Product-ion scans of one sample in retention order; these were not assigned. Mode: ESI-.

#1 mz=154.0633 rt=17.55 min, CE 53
Product m/z = 59.166, 61.992, 72.149, 74.415, 85.733, 142.855, 154.064
RA = 100, 79, 77, 94, 79, 92, 99

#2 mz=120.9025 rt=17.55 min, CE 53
Product m/z = 59.944, 60.873, 67.483, 67.904
RA = 76, 100, 83, 93

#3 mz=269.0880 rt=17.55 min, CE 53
Product m/z = 66.012, 89.025, 193.245, 208.104, 227.996, 257.778
RA = 70, 97, 81, 100, 84, 84

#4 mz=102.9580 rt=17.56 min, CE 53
Product m/z = 57.034, 59.014, 73.030
RA = 41, 100, 54

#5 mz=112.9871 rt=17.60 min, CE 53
Product m/z = 53.978, 68.996, 91.973, 112.987
RA = 3, 100, 3, 7

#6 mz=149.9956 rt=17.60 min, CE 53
Product m/z = 106.006, 125.217, 129.336, 132.456, 145.627, 149.995
RA = 100, 63, 65, 76, 71, 68

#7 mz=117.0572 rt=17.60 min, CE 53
Product m/z = 59.014, 99.927, 104.865
RA = 31, 100, 29

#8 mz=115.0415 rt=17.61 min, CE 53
Product m/z = 50.193, 52.807, 69.883, 72.464, 82.553, 84.728, 91.975
RA = 77, 76, 82, 95, 100, 100, 91

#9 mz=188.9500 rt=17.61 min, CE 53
Product m/z = 50.106, 51.553, 54.597, 67.151, 73.460, 82.482, 117.788, 144.961
RA = 75, 66, 64, 60, 71, 82, 89, 100

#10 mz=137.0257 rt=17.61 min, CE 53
Product m/z = 51.740, 70.514, 74.299, 93.035, 108.345, 115.366, 126.084
RA = 19, 23, 22, 100, 26, 27, 24

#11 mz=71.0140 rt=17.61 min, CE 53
Product m/z = 62.824, 71.014
RA = 64, 100

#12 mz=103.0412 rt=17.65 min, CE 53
Product m/z = 57.034, 59.014, 73.030, 103.041
RA = 45, 100, 60, 65

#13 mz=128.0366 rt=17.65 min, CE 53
Product m/z = 73.599, 91.974, 99.048, 128.037
RA = 49, 58, 78, 100

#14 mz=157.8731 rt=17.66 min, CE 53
Product m/z = 57.975, 66.933, 69.409, 89.936, 111.374
RA = 100, 14, 15, 16, 17

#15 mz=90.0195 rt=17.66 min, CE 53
Product m/z = 55.399
RA = 100

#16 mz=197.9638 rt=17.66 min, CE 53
Product m/z = 61.988, 62.326, 71.666, 146.924, 182.786
RA = 100, 68, 71, 76, 83

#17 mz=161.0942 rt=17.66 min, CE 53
Product m/z = 52.373, 72.125, 72.780, 73.029, 74.408, 95.653, 131.642
RA = 65, 80, 84, 86, 77, 85, 100

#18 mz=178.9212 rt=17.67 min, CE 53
Product m/z = 55.767, 57.334, 58.537, 58.965, 59.377, 59.656, 72.824, 126.460, 126.861, 134.605
RA = 73, 84, 100, 99, 89, 78, 80, 88, 87, 99

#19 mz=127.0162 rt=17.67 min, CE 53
Product m/z = 51.150, 51.920, 56.843, 82.947, 84.258, 84.271, 85.581, 91.250
RA = 20, 22, 22, 100, 31, 30, 27, 25

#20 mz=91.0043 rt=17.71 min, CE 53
Product m/z = 55.451, 61.470, 82.791
RA = 100, 95, 95

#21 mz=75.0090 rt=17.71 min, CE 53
Product m/z = 51.906, 52.488, 55.977, 67.162, 75.009
RA = 7, 6, 7, 7, 100

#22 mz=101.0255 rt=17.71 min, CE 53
Product m/z = 79.731, 83.055
RA = 100, 89

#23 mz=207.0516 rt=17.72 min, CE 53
Product m/z = 54.917, 62.084, 74.035, 119.921, 142.953
RA = 72, 80, 77, 84, 100

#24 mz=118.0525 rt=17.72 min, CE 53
Product m/z = 71.003, 72.009, 74.025, 112.909
RA = 65, 84, 100, 65

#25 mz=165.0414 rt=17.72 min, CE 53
Product m/z = 54.165, 58.298, 74.427, 74.513, 88.276
RA = 69, 83, 79, 100, 89

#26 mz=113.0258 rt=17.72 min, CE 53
Product m/z = 68.996, 79.966, 98.015
RA = 100, 4, 4

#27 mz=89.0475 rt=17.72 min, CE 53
Product m/z = 71.014, 87.009
RA = 100, 56

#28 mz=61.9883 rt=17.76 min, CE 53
Product m/z = 61.988
RA = 100

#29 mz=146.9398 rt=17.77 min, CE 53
Product m/z = 61.988, 87.926, 89.025, 102.950
RA = 100, 12, 11, 11

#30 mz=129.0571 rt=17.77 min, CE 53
Product m/z = 53.477, 53.482, 55.570, 56.156, 58.901, 68.519, 84.944, 129.057
RA = 56, 51, 57, 59, 68, 58, 100, 89

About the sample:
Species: Rattus norvegicus
Acquired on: Thermo Q Exactive Orbitrap
Preparation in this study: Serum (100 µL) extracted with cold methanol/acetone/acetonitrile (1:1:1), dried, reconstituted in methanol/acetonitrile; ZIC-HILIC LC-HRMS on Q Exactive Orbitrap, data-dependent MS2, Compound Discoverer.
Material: serum
Treatment: vehicle (saline)
Time: 3 weeks treatment
Health: control (group housed)
Run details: group: Control
Dataset: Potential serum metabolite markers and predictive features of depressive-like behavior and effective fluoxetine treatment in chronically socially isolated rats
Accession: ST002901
